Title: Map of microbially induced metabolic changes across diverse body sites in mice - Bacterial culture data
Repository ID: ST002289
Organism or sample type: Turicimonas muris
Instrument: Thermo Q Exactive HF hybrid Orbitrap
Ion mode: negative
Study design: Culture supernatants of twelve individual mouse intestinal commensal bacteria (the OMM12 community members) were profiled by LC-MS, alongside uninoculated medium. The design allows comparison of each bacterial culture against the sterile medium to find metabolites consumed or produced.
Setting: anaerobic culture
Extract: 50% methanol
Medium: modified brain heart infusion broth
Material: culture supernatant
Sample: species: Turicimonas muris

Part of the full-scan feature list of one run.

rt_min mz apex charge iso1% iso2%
0.60 207.836 5.1e4 - - -
0.60 246.846 4.2e4 - - -
0.60 215.867 1.4e4 - - -
0.60 127.870 1.2e4 - - -
0.60 248.843 1.2e4 - - -
0.62 125.873 1.9e4 - - -
0.62 115.897 1.9e4 - - -
0.62 215.885 1.7e4 - - -
0.62 209.833 1.6e4 - - -
0.62 269.836 1.5e4 - - -
0.62 196.810 1.3e4 - - -
0.62 141.001 1.3e4 - - -
0.63 297.732 5.5e4 - - -
0.63 295.735 4.5e4 1 10 -
0.63 293.781 2.4e4 - - -
0.63 299.729 2.2e4 1 18 31
0.63 291.784 2.2e4 - - -
0.63 156.012 1.8e4 - - -
0.63 271.833 1.4e4 - - -
0.64 230.868 2.7e4 - - -
0.64 100.926 2.6e4 - - -
0.64 131.944 2.2e4 - - -
0.64 298.855 1.1e4 - - -
0.65 153.868 5.3e4 - - -
0.65 155.865 3.3e4 - - -
0.65 169.833 2.9e4 - - -
0.65 255.821 1.2e4 - - -
0.65 171.831 1.1e4 - - -
0.67 180.102 9.4e4 - - -
0.67 141.019 7.1e4 - - -
0.67 166.050 6.5e4 1 7 -
0.67 123.008 5.0e4 - - -
0.67 138.019 3.3e4 - - -
0.67 431.182 2.0e4 - - -
0.67 159.011 1.8e4 - - -
0.67 112.040 1.4e4 - - -
0.68 195.113 5.1e4 - - -
0.68 192.928 5.1e4 - - -
0.68 200.092 4.9e4 - - -
0.68 146.923 4.6e4 - - -
0.68 131.071 3.5e4 - - -
0.68 139.944 3.1e4 - - -
0.68 184.934 2.8e4 - - -
0.68 115.897 2.0e4 - - -
0.68 90.933 1.6e4 - - -
0.68 148.918 1.5e4 - - -
0.69 152.035 6.9e4 - - -
0.69 100.926 5.2e4 - - -
0.69 157.011 5.1e4 - - -
0.69 110.035 4.8e4 - - -
0.69 102.956 3.5e4 - - -
0.69 132.900 3.4e4 - - -
0.69 84.990 2.9e4 - - -
0.69 200.128 2.8e4 - - -
0.69 88.988 1.7e4 - - -
0.69 191.019 1.7e4 - - -
0.69 133.014 1.6e4 - - -
0.69 150.889 1.5e4 - - -
0.69 136.892 1.5e4 - - -
0.69 138.055 1.3e4 - - -
0.69 92.928 1.3e4 - - -
0.69 169.863 1.3e4 - - -
0.69 180.066 1.3e4 - - -
0.69 73.970 1.2e4 - - -
0.69 318.206 1.1e4 - - -
0.69 124.040 1.1e4 - - -
0.69 178.050 1.1e4 - - -
0.70 201.801 8.6e4 - - -
0.70 182.988 8.4e4 - - -
0.70 187.097 7.0e4 - - -
0.70 295.735 5.2e4 - - -
0.70 329.232 4.7e4 1 25 -
0.70 193.815 4.1e4 - - -
0.70 141.020 3.1e4 - - -
0.70 213.888 3.0e4 - - -
0.70 229.097 2.8e4 - - -
0.70 299.729 2.8e4 - - -
0.70 145.050 2.7e4 - - -
0.70 160.841 2.5e4 - - -
0.70 162.838 2.3e4 - - -
0.70 128.928 2.3e4 - - -
0.70 310.840 1.8e4 - - -
0.70 228.993 1.5e4 - - -
0.70 202.881 1.5e4 - - -
0.70 176.071 1.2e4 - - -
0.71 235.819 1.0e5 1 6 27
0.71 253.793 5.2e4 - - -
0.71 232.824 4.7e4 - - -
0.71 334.744 4.4e4 1 25 23
0.71 100.952 4.1e4 - - -
0.71 100.915 3.9e4 - - -
0.71 255.790 3.2e4 - - -
0.71 115.897 2.8e4 - - -
0.71 242.853 2.6e4 - - -
0.71 121.004 2.6e4 - - -
0.71 139.001 2.5e4 - - -
0.71 163.897 2.4e4 - - -
0.71 353.717 2.3e4 - - -
0.71 144.891 1.8e4 - - -
0.71 269.787 1.7e4 - - -
0.71 119.907 1.6e4 - - -
0.71 218.824 1.6e4 - - -
0.71 271.784 1.6e4 - - -
0.71 219.832 1.6e4 - - -
0.71 355.714 1.5e4 - - -
0.71 261.774 1.4e4 - - -
0.71 369.712 1.3e4 - - -
0.71 263.771 1.3e4 - - -
0.71 228.853 1.2e4 - - -
0.71 257.818 1.2e4 - - -
0.71 254.793 1.0e4 - - -
0.73 198.863 8.2e4 - - -
0.73 194.905 6.9e4 - - -
0.73 245.848 5.7e4 - - -
0.73 273.901 5.6e4 - - -
0.73 202.856 4.2e4 - - -
0.73 100.914 3.9e4 - - -
0.73 100.945 3.0e4 - - -
0.73 205.914 2.9e4 - - -
0.73 303.988 2.5e4 - - -
0.73 307.879 2.1e4 - - -
0.73 229.936 1.8e4 - - -
0.73 300.783 1.7e4 - - -
0.73 106.986 1.5e4 - - -
0.73 218.816 1.4e4 - - -
0.73 290.852 1.3e4 - - -
0.73 220.813 1.3e4 - - -
0.73 100.954 1.1e4 - - -
0.73 291.784 1.1e4 - - -
0.74 157.900 1.0e5 - - -
0.74 187.941 9.2e4 1 3 -
0.74 114.934 9.1e4 - - -
0.74 94.004 8.1e4 - - -
0.74 118.926 4.8e4 - - -
0.74 399.700 4.2e4 - - -
0.74 176.874 2.1e4 - - -
0.74 230.868 2.1e4 - - -
0.74 400.700 1.9e4 - - -
0.75 232.931 4.0e4 1 13 -
0.75 416.702 3.1e4 - - -
0.75 186.924 2.2e4 - - -
0.75 140.931 1.6e4 - - -
0.75 417.702 1.5e4 - - -
0.75 249.806 1.3e4 - - -
0.75 516.627 1.2e4 1 38 -
0.75 328.777 1.1e4 - - -
0.76 226.829 4.9e4 - - -
0.78 316.777 6.5e4 1 29 -
0.78 217.853 3.3e4 - - -
0.78 299.775 2.2e4 1 28 -
0.78 214.858 1.7e4 - - -
0.78 273.977 1.4e4 - - -
0.78 284.840 1.3e4 - - -
0.79 183.897 7.3e4 - - -
0.79 275.832 7.2e4 - - -
0.79 154.980 3.7e4 - - -
0.79 185.895 3.1e4 - - -
0.79 277.830 2.8e4 - - -
0.79 137.904 2.8e4 - - -
0.79 206.903 2.5e4 - - -
0.79 185.894 2.0e4 - - -
0.79 235.895 1.2e4 - - -
0.79 139.903 1.0e4 - - -
0.80 244.003 9.6e4 1 7 -
0.80 224.802 8.1e4 - - -
0.80 178.880 7.7e4 - - -
0.80 61.988 7.3e4 - - -
0.80 318.736 5.6e4 - - -
0.80 249.807 5.4e4 - - -
0.80 157.872 4.2e4 - - -
0.80 215.001 3.2e4 - - -
0.80 157.870 3.1e4 - - -
0.80 180.878 3.0e4 - - -
0.80 226.801 3.0e4 - - -
0.80 93.009 2.4e4 - - -
0.80 190.842 2.3e4 - - -
0.80 57.975 2.1e4 - - -
0.80 234.831 2.1e4 - - -
0.80 294.830 1.8e4 - - -
0.80 98.906 1.8e4 - - -
0.80 161.913 1.6e4 - - -
0.80 231.032 1.5e4 - - -
0.80 344.813 1.1e4 - - -
0.82 108.935 8.0e4 - - -
0.82 138.019 6.4e4 - - -
0.82 217.017 5.8e4 - - -
0.82 199.850 4.7e4 - - -
0.82 121.913 3.7e4 - - -
0.82 151.947 3.7e4 - - -
0.82 110.933 3.6e4 - - -
0.82 152.925 2.0e4 - - -
0.82 226.799 1.6e4 - - -
0.82 228.798 1.1e4 - - -
0.82 137.966 1.0e4 - - -
0.82 64.945 1.0e4 - - -
0.83 106.041 2.0e4 - - -
0.83 228.853 1.7e4 - - -
0.83 160.918 1.5e4 - - -
0.83 178.050 1.4e4 - - -
0.83 293.175 1.3e4 - - -
0.83 152.035 1.2e4 - - -
0.83 200.850 1.1e4 - - -
0.83 101.024 1.1e4 - - -
0.84 228.123 1.0e5 - - -
0.84 100.926 6.2e4 - - -
0.84 131.071 5.5e4 - - -
0.84 127.039 5.3e4 - - -
0.84 189.920 5.3e4 - - -
0.84 454.983 4.1e4 1 19 -
0.84 101.941 3.1e4 - - -
0.84 158.045 2.8e4 - - -
0.84 97.931 2.5e4 - - -
0.84 187.097 2.3e4 - - -
0.84 145.931 2.2e4 - - -
0.84 118.924 1.7e4 - - -
0.84 136.051 1.3e4 - - -
0.84 101.924 1.3e4 - - -
0.84 83.930 1.2e4 - - -
0.85 83.025 9.0e4 - - -
0.85 145.050 8.5e4 1 5 -
0.85 125.024 7.3e4 - - -
0.85 138.055 4.1e4 - - -
0.85 117.055 3.9e4 - - -
0.85 171.011 2.7e4 - - -
0.85 124.040 2.1e4 - - -
0.85 208.097 1.6e4 - - -
0.85 173.081 1.5e4 - - -
0.85 214.107 1.2e4 - - -
0.87 329.232 4.7e4 1 16 -
0.87 162.055 2.8e4 - - -
0.88 236.816 4.8e4 - - -
0.88 235.819 3.7e4 - - -
0.88 122.024 3.2e4 - - -
0.88 237.816 1.2e4 - - -
0.88 334.744 1.0e4 - - -
0.89 140.035 5.2e4 1 5 -
0.89 110.035 2.2e4 - - -
0.89 184.061 1.7e4 - - -
0.90 440.968 4.8e4 - - -
0.90 110.024 3.7e4 - - -
0.90 214.086 2.3e4 - - -
0.90 225.112 1.6e4 - - -
0.90 153.030 1.5e4 - - -
0.90 289.972 1.4e4 - - -
0.90 328.957 1.2e4 - - -
0.90 323.882 1.1e4 - - -
0.92 161.045 9.4e4 1 4 -
0.92 260.969 9.2e4 1 8 -
0.92 109.029 8.6e4 - - -
0.92 157.011 3.6e4 - - -
0.92 187.097 3.0e4 - - -
0.92 153.019 2.4e4 - - -
0.92 87.008 2.1e4 - - -
0.92 114.019 2.0e4 - - -
0.92 310.840 1.9e4 - - -
0.92 245.006 1.7e4 - - -
0.92 305.967 1.3e4 - - -
0.92 321.885 1.1e4 - - -
0.93 183.933 9.8e4 1 3 3
0.93 156.102 8.6e4 1 7 -
0.93 128.035 7.1e4 1 4 -
0.93 100.926 4.4e4 - - -
0.93 202.964 4.3e4 - - -
0.93 128.959 4.3e4 - - -
0.93 171.027 3.0e4 - - -
0.93 84.009 2.9e4 - - -
0.93 115.897 2.4e4 - - -
0.93 157.967 1.9e4 - - -
0.93 139.944 1.5e4 - - -
0.93 116.035 1.2e4 - - -
0.93 268.079 1.2e4 - - -
0.94 146.938 9.8e4 1 2 -
0.94 200.128 8.6e4 1 9 -
0.94 83.025 7.1e4 - - -
0.94 201.801 4.1e4 - - -
0.94 197.045 3.4e4 - - -
0.94 137.035 2.9e4 - - -
0.94 309.144 2.2e4 - - -
0.94 115.943 2.1e4 - - -
0.94 137.024 1.9e4 - - -
0.94 185.962 1.9e4 - - -
0.94 193.815 1.8e4 - - -
0.94 244.849 1.6e4 - - -
0.94 246.846 1.5e4 - - -
0.94 283.074 1.4e4 - - -
0.94 235.925 1.4e4 - - -
0.94 126.019 1.1e4 - - -
0.94 162.838 1.0e4 - - -
0.95 131.034 6.8e4 - - -
0.95 233.048 4.2e4 1 10 -
0.95 297.732 3.6e4 1 11 46
0.95 295.735 3.0e4 1 12 -
0.95 100.952 3.0e4 - - -
0.95 318.206 2.4e4 1 15 -
0.95 163.039 2.4e4 - - -
0.95 185.045 1.1e4 - - -
0.95 180.066 1.1e4 - - -
0.97 100.914 3.0e4 - - -
0.97 253.793 2.5e4 - - -
0.97 243.898 2.4e4 - - -
0.97 100.926 2.4e4 - - -
0.97 330.103 2.2e4 - - -
0.97 182.988 1.6e4 - - -
0.97 245.896 1.6e4 - - -
0.97 255.821 1.4e4 - - -
0.97 257.818 1.2e4 - - -
0.98 153.868 4.4e4 - - -
0.98 135.894 3.4e4 - - -
0.98 201.957 3.4e4 - - -
0.98 119.034 2.9e4 - - -
0.98 194.905 2.1e4 - - -
0.98 155.011 1.9e4 - - -
0.98 232.824 1.8e4 - - -
0.98 124.040 1.7e4 - - -
0.98 71.014 1.6e4 - - -
0.98 255.790 1.5e4 - - -
1.00 155.865 2.8e4 - - -
1.00 115.897 2.2e4 - - -
1.00 110.998 1.5e4 - - -
1.00 207.050 1.2e4 - - -
1.03 100.914 2.4e4 - - -
1.03 115.897 2.1e4 - - -
1.03 247.808 1.4e4 - - -
1.03 100.926 1.3e4 - - -
1.03 93.009 1.3e4 - - -
1.03 157.870 1.1e4 - - -
1.04 188.985 5.7e4 1 6 5
1.04 134.864 5.7e4 - - -
1.04 157.011 5.1e4 - - -
1.04 203.001 4.0e4 1 10 -
1.04 157.871 1.7e4 - - -
1.04 143.951 1.7e4 - - -
1.04 189.949 1.4e4 - - -
1.06 132.867 9.5e4 - - -
1.06 224.802 3.4e4 - - -
1.06 136.862 2.5e4 - - -
1.06 172.946 2.2e4 - - -
1.06 111.041 1.8e4 - - -
1.07 155.873 5.0e4 - - -
1.07 59.013 2.1e4 - - -
1.07 226.801 1.4e4 - - -
1.07 359.032 1.3e4 - - -
1.08 134.865 3.8e4 - - -
1.08 118.004 3.3e4 - - -
1.09 94.004 6.3e4 - - -
1.09 215.972 1.6e4 - - -
1.11 179.055 8.3e4 1 6 -
1.11 100.914 2.4e4 - - -
1.12 100.926 2.0e4 - - -
1.12 112.017 1.9e4 - - -
1.13 186.113 2.2e4 - - -
1.13 133.050 1.5e4 - - -
1.13 110.998 1.4e4 - - -
1.13 97.029 1.2e4 - - -
1.14 90.009 6.1e4 - - -
1.14 428.184 3.2e4 1 20 -
1.14 115.040 2.6e4 - - -
1.14 73.029 2.2e4 - - -
1.16 100.926 2.4e4 - - -
1.16 84.009 2.4e4 - - -
1.16 151.947 2.0e4 - - -
1.17 102.985 2.7e4 - - -
1.18 100.926 2.1e4 - - -
1.19 131.034 5.0e4 - - -
1.19 440.968 1.2e4 1 28 -
1.19 209.045 1.1e4 - - -
1.26 83.025 5.0e4 - - -
1.26 100.926 1.7e4 - - -
1.27 262.144 2.6e4 1 14 -
1.28 329.809 1.1e4 - - -
1.30 111.008 1.6e4 - - -
1.30 212.038 1.2e4 - - -
1.31 166.050 1.7e4 - - -
1.31 144.996 1.1e4 - - -
1.33 111.045 1.2e4 - - -
1.35 186.022 5.7e4 1 8 5
1.35 142.033 5.6e4 1 6 5
1.35 328.808 4.1e4 - - -
1.35 100.914 1.8e4 - - -
1.35 146.927 1.8e4 - - -
1.35 108.045 1.2e4 - - -
1.36 142.087 4.0e4 1 8 -
1.36 100.926 1.5e4 - - -
1.36 163.897 1.4e4 - - -
1.37 93.009 1.1e4 - - -
1.41 141.019 4.3e4 - - -
1.41 84.009 3.6e4 - - -
1.41 202.907 2.1e4 - - -
1.41 212.936 1.6e4 - - -
1.42 115.897 1.3e4 - - -
1.43 166.054 2.7e4 - - -
1.43 344.124 2.5e4 1 16 -
1.43 287.087 2.2e4 - - -
1.43 95.025 2.0e4 - - -
1.43 218.085 1.5e4 - - -
1.45 83.025 5.2e4 - - -
1.45 172.061 1.6e4 - - -
1.45 184.006 1.1e4 - - -
1.46 114.056 5.1e4 1 5 -
1.46 129.055 1.1e4 - - -
